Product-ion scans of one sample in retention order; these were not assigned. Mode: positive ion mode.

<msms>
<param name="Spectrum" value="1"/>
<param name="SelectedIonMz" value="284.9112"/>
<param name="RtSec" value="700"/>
<mz>146.9442 211.8876 232.8616 233.9030 235.9007 245.8969 261.8965 283.0594 283.2603 283.2857</mz>
<I>477 385 415 400 616 508 1000 385 554 631</I>
</msms>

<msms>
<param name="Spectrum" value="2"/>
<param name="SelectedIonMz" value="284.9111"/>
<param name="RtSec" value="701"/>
<mz>228.8930 235.8943 240.8804 242.2890 243.8834 249.8840 252.9029 261.8933 262.8938 279.9095</mz>
<I>395 487 329 697 658 355 553 1000 289 434</I>
</msms>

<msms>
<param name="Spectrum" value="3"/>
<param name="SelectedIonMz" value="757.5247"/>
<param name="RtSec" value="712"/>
<mz>184.0735 755.5389 757.5228</mz>
<I>1000 55 628</I>
</msms>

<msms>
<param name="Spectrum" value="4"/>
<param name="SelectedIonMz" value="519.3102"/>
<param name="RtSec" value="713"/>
<mz>175.0624 235.1497 314.1140 329.1254 383.1879 384.2049 443.3240 516.6568 517.3702 519.3113</mz>
<I>170 202 495 248 688 261 174 229 216 1000</I>
</msms>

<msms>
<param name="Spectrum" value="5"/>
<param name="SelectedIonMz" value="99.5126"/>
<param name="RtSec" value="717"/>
<mz>88.0061 97.0004 97.0121 98.0090</mz>
<I>938 1000 969 812</I>
</msms>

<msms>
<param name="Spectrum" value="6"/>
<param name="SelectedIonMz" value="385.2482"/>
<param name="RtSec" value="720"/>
<mz>117.1190 118.9748 160.9971 179.1446 186.0465 273.1184 338.3424 371.4167 383.2799 385.2488</mz>
<I>62 45 93 44 41 157 84 45 123 1000</I>
</msms>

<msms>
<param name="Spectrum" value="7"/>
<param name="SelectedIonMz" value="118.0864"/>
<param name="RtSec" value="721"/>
<mz>104.9270 118.0855</mz>
<I>19 1000</I>
</msms>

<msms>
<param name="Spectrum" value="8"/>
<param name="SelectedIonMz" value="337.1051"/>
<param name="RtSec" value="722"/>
<mz>136.0613 137.1308 207.1021 218.8723 219.1720 224.8927 277.9379 295.0905 335.1201 337.1049</mz>
<I>74 78 82 119 99 91 148 161 111 1000</I>
</msms>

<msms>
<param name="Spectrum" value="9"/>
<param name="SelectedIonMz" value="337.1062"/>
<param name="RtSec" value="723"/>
<mz>81.0699 90.9785 219.0687 221.9895 297.3091 300.1353 304.2996 335.1766 335.2809 337.1043</mz>
<I>94 86 142 103 94 142 99 163 116 1000</I>
</msms>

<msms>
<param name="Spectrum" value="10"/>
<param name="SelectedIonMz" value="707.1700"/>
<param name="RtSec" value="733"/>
<mz>87.0432 223.0616 225.0450 299.0684 301.0595 355.0721 373.0998 663.4691 705.4833 707.1689</mz>
<I>104 43 54 57 42 54 63 45 46 1000</I>
</msms>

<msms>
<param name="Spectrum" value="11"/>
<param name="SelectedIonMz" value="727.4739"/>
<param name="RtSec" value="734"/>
<mz>87.0442 685.4366 686.4388 687.4437 704.4646 724.9946 725.5062 727.4724</mz>
<I>51 1000 488 100 41 88 68 502</I>
</msms>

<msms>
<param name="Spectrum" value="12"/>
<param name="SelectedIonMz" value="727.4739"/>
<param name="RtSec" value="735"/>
<mz>685.4365 686.4396 687.4416 724.9960 725.4946 727.4738</mz>
<I>1000 413 94 51 48 385</I>
</msms>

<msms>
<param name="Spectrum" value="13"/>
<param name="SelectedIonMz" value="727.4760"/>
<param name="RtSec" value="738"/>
<mz>685.4382 686.4418 687.4441 725.0017 727.4725</mz>
<I>1000 487 95 50 224</I>
</msms>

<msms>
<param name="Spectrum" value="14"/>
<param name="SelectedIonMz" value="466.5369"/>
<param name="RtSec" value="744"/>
<mz>89.0586 135.0041 156.0659 162.9047 198.9706 349.9734 370.8131 422.4545 434.2831 466.5344</mz>
<I>57 52 50 41 53 70 57 50 44 1000</I>
</msms>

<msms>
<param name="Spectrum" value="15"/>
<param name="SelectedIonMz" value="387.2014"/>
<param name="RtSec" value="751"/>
<mz>80.9478 168.0747 184.8877 225.9175 341.1516 341.1964 346.8311 352.7991 385.2662 387.2022</mz>
<I>230 93 82 82 100 86 82 89 285 1000</I>
</msms>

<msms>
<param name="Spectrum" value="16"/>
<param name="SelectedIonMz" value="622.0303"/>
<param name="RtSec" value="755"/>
<mz>203.1265 242.9313 287.9505 288.9298 413.9796 475.9873 540.0041 619.3641 620.3652 622.0297</mz>
<I>24 27 34 23 35 26 37 205 65 1000</I>
</msms>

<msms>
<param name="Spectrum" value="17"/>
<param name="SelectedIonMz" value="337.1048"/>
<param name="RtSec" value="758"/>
<mz>112.0831 172.1348 218.8766 257.9997 294.0771 294.9014 300.8077 314.2066 335.2310 337.1032</mz>
<I>104 83 112 86 101 79 86 90 90 1000</I>
</msms>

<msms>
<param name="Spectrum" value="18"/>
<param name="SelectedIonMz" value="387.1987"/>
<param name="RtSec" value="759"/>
<mz>80.9455 82.9443 90.9793 138.9046 222.8627 241.1084 341.1995 345.0156 385.2557 387.1985</mz>
<I>158 140 145 127 122 131 371 140 579 1000</I>
</msms>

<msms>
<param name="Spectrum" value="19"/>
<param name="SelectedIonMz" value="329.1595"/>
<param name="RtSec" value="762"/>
<mz>135.0070 245.8839 247.8752 259.8919 272.1107 281.9037 327.1606 327.2076 327.3626 329.1580</mz>
<I>156 257 261 252 170 200 170 200 174 1000</I>
</msms>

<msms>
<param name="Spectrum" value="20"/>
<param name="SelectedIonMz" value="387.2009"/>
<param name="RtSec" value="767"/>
<mz>184.8891 216.9328 250.9770 289.3041 341.1986 371.1416 379.7704 385.1974 385.2685 387.2014</mz>
<I>85 125 85 103 129 85 99 92 434 1000</I>
</msms>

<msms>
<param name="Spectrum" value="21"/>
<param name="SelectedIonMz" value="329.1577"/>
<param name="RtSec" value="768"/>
<mz>118.9704 140.9605 162.9080 226.1001 229.1210 271.0964 296.8583 308.1962 313.7126 329.1579</mz>
<I>173 129 141 122 118 177 129 149 149 1000</I>
</msms>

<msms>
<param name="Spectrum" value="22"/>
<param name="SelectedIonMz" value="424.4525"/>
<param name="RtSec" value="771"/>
<mz>115.0365 226.0252 228.2375 254.8252 256.2612 313.3245 364.1692 384.8606 422.2601 424.4520</mz>
<I>16 19 20 20 16 21 17 21 20 1000</I>
</msms>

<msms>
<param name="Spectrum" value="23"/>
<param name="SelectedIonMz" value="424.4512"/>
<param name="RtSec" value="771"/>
<mz>80.9427 87.0471 200.1977 223.1209 274.9301 339.1596 340.3357 353.9720 378.7946 424.4513</mz>
<I>24 32 27 21 17 22 17 26 23 1000</I>
</msms>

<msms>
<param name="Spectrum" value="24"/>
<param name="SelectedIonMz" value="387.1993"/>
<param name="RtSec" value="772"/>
<mz>80.9493 220.1054 247.2500 329.3229 340.3545 341.1978 367.0018 379.0243 385.2512 387.1993</mz>
<I>205 82 85 101 98 98 85 104 322 1000</I>
</msms>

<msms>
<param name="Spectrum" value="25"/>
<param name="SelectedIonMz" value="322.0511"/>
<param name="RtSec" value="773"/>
<mz>156.0639 182.1189 210.0894 235.2313 271.1394 278.0265 308.0353 309.0355 309.7919 322.0485</mz>
<I>97 90 144 152 94 217 653 94 119 1000</I>
</msms>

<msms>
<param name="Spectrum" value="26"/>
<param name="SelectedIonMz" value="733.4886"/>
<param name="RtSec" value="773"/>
<mz>117.0904 118.1039 175.1332 184.0757 710.9893 711.5046 731.0134 731.4500 731.5127 733.4921</mz>
<I>50 27 21 60 28 26 73 24 98 1000</I>
</msms>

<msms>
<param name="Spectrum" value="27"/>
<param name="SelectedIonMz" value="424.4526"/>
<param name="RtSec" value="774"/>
<mz>125.0237 200.1968 242.2947 256.1191 256.2640 284.8174 337.1671 404.2194 422.4001 424.4525</mz>
<I>39 53 37 46 50 46 40 56 41 1000</I>
</msms>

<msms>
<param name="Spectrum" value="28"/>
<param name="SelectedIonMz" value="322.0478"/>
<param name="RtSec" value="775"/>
<mz>82.9442 116.9705 120.0009 201.0172 236.9805 252.8753 252.9197 278.0208 308.0304 322.0459</mz>
<I>124 112 104 205 108 170 170 112 521 1000</I>
</msms>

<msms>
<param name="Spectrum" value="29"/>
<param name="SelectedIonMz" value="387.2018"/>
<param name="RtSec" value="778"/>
<mz>80.9459 82.9447 139.0458 257.0879 311.2835 341.1938 377.1244 385.2548 385.2961 387.1988</mz>
<I>64 67 96 78 91 222 104 198 211 1000</I>
</msms>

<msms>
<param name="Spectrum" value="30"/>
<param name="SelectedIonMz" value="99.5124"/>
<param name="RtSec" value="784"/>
<mz>88.0045 88.0559 97.0116 98.0057</mz>
<I>647 224 1000 329</I>
</msms>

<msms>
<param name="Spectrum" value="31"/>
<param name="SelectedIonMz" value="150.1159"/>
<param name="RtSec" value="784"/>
<mz>91.0526 111.0428 114.0951 116.9726 132.1009 135.1039 138.9829 150.1165</mz>
<I>22 58 39 35 57 176 31 1000</I>
</msms>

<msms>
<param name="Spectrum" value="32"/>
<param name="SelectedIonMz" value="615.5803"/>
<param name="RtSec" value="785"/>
<mz>90.9757 137.1048 184.8888 252.9780 463.7083 611.8838 612.3843 612.8903 613.4577 615.5809</mz>
<I>37 36 51 38 36 125 49 75 48 1000</I>
</msms>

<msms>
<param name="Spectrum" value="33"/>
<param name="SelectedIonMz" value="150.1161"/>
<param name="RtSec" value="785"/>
<mz>105.0319 110.0577 111.0935 115.0920 116.9696 121.0881 132.1062 135.1063 150.1170</mz>
<I>27 48 41 44 48 36 130 65 1000</I>
</msms>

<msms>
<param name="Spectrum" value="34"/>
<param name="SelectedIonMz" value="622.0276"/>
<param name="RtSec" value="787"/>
<mz>157.1252 247.9337 311.9585 393.9709 478.0093 540.0096 578.7982 619.3630 620.3701 622.0307</mz>
<I>30 34 24 27 27 26 24 102 31 1000</I>
</msms>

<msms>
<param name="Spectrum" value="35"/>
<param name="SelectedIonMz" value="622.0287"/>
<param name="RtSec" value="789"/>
<mz>206.9715 245.9418 327.9669 351.9604 393.9785 415.9703 558.0093 619.3631 619.4067 622.0326</mz>
<I>82 59 57 65 62 63 64 141 71 1000</I>
</msms>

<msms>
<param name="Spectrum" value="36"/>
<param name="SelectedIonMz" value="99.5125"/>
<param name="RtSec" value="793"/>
<mz>74.9336 88.0032 90.0295 96.9849 97.0086 98.0075</mz>
<I>112 288 269 200 1000 337</I>
</msms>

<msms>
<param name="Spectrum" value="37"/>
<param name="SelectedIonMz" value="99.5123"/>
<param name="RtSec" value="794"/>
<mz>77.9864 87.0069 88.0054 89.0016 92.9447 94.8734 97.0096 98.0047</mz>
<I>51 83 515 139 70 105 1000 80</I>
</msms>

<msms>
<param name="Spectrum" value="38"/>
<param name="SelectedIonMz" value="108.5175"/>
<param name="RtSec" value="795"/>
<mz>84.0039 86.0064 87.0025 88.0040 97.0103 98.0141 100.0114 106.0143 106.0641</mz>
<I>89 108 89 263 152 1000 60 206 44</I>
</msms>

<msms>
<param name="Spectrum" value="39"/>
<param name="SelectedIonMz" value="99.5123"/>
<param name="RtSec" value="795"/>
<mz>78.9986 88.0046 89.0035 96.9841 97.0102 98.0074</mz>
<I>89 702 203 64 1000 120</I>
</msms>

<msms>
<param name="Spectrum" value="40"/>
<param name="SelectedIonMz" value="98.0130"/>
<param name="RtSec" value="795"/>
<mz>76.9327 79.0005 87.0088 87.9990 98.0136</mz>
<I>229 733 295 428 1000</I>
</msms>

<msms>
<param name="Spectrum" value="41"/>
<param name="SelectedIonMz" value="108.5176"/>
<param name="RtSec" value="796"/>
<mz>84.8942 87.9325 88.0044 97.0112 98.0137 98.9507 100.0149 106.0154</mz>
<I>63 63 189 43 1000 57 156 293</I>
</msms>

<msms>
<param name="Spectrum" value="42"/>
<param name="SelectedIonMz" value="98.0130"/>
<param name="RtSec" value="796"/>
<mz>86.0074 87.0088 88.0043 89.0001 92.9407 96.0113 98.0125</mz>
<I>169 149 1000 159 154 109 413</I>
</msms>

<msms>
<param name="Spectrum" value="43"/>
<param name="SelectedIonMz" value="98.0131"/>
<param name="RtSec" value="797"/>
<mz>87.0044 88.0047 88.9972 95.0146 98.0117</mz>
<I>173 1000 91 231 770</I>
</msms>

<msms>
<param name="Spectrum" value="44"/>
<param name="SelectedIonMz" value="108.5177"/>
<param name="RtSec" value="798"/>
<mz>78.9955 86.0056 87.0028 88.0023 89.0072 96.0080 97.0156 98.0132 100.9377 105.0170</mz>
<I>84 68 409 59 105 245 139 1000 111 102</I>
</msms>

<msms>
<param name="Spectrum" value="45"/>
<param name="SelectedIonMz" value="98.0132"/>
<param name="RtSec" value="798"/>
<mz>74.9385 87.0017 88.0052 90.9491 98.0160</mz>
<I>419 233 868 380 1000</I>
</msms>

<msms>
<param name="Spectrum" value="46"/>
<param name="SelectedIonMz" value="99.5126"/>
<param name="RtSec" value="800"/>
<mz>87.0033 88.0043 89.0025 91.0095 96.0098 97.0094 98.0092</mz>
<I>234 656 58 53 244 1000 125</I>
</msms>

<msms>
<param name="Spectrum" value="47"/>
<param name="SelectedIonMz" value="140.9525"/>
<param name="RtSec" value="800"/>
<mz>97.9696 112.9688 113.9637 116.9709 118.9676 124.9574 126.9709 131.9535 133.9758 140.9513</mz>
<I>142 95 323 222 299 92 358 127 157 1000</I>
</msms>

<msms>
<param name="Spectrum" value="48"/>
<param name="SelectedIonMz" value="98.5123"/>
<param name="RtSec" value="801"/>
<mz>79.0169 79.1071 80.1045 87.0037 88.0218 92.9505 96.0096 96.8617 97.0076</mz>
<I>227 72 119 1000 170 191 984 139 505</I>
</msms>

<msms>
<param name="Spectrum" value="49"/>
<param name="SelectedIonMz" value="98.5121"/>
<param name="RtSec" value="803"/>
<mz>77.9998 79.0179 87.0050 88.0031 89.0035 89.9762 90.9472 96.0098</mz>
<I>317 82 1000 113 61 113 96 536</I>
</msms>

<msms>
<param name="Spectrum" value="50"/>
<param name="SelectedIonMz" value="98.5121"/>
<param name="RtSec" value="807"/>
<mz>86.0059 86.9800 87.0048 88.0057 88.0219 90.9469 95.9003 96.0093 97.0098</mz>
<I>88 46 1000 93 102 81 49 981 175</I>
</msms>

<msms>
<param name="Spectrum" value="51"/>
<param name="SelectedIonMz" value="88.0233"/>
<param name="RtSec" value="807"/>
<mz>86.0083 86.5045</mz>
<I>1000 320</I>
</msms>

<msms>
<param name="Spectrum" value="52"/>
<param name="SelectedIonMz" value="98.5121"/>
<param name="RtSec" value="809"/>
<mz>77.9994 86.9724 87.0046 96.0088</mz>
<I>73 53 1000 537</I>
</msms>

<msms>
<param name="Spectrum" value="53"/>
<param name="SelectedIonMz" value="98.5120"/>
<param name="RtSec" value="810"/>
<mz>87.0043 88.0057 96.0098 97.0082</mz>
<I>810 45 1000 110</I>
</msms>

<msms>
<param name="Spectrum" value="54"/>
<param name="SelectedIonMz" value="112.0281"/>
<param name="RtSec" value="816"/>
<mz>84.0159 93.0200 97.0102 98.0070 99.0212 100.0130 106.0140 109.0202 110.0171 112.0280</mz>
<I>127 272 217 109 168 107 105 121 131 1000</I>
</msms>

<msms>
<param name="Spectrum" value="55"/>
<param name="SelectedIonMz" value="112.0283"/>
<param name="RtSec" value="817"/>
<mz>84.0149 88.0230 89.0024 93.0203 97.0093 97.0285 99.0209 100.0198 107.0133 112.0282</mz>
<I>78 84 48 306 177 72 119 52 65 1000</I>
</msms>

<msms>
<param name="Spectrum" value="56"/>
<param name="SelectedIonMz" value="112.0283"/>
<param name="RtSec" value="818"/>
<mz>84.0137 88.0046 90.9475 93.0204 97.0102 97.0287 98.0061 99.0207 102.0255 112.0283</mz>
<I>42 55 37 260 140 39 83 149 34 1000</I>
</msms>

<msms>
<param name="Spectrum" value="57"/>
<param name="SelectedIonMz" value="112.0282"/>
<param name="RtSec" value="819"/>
<mz>84.0155 88.0225 93.0207 97.0108 97.0251 99.0195 100.0123 106.0131 109.0170 112.0278</mz>
<I>39 45 216 65 58 139 40 53 42 1000</I>
</msms>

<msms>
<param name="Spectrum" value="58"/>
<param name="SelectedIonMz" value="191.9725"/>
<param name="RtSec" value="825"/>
<mz>115.9527 116.9628 145.9664 148.9890 151.9781 158.9625 162.9775 164.9839 167.0267 167.9683</mz>
<I>272 129 262 161 140 161 233 1000 219 140</I>
</msms>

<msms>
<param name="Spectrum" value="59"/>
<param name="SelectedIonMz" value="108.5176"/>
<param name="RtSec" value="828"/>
<mz>78.0017 86.0033 87.0038 94.0155 96.0098 98.0107 99.0126 105.0253 106.0268 106.8905</mz>
<I>73 85 1000 109 628 114 70 78 66 75</I>
</msms>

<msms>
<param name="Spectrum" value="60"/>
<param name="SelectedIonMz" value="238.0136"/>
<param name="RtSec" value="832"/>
<mz>131.0015 151.9727 164.9853 165.9948 177.0055 177.9942 191.0037 207.9989 235.0019 238.0151</mz>
<I>211 237 948 349 259 1000 310 422 284 586</I>
</msms>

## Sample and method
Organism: Mus musculus
Instrument: maXis
Study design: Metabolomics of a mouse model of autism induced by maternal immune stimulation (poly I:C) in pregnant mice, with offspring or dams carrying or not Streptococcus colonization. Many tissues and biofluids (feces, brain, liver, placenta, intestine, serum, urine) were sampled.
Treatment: poly I:C, no Streptococcus
Material: liver
Data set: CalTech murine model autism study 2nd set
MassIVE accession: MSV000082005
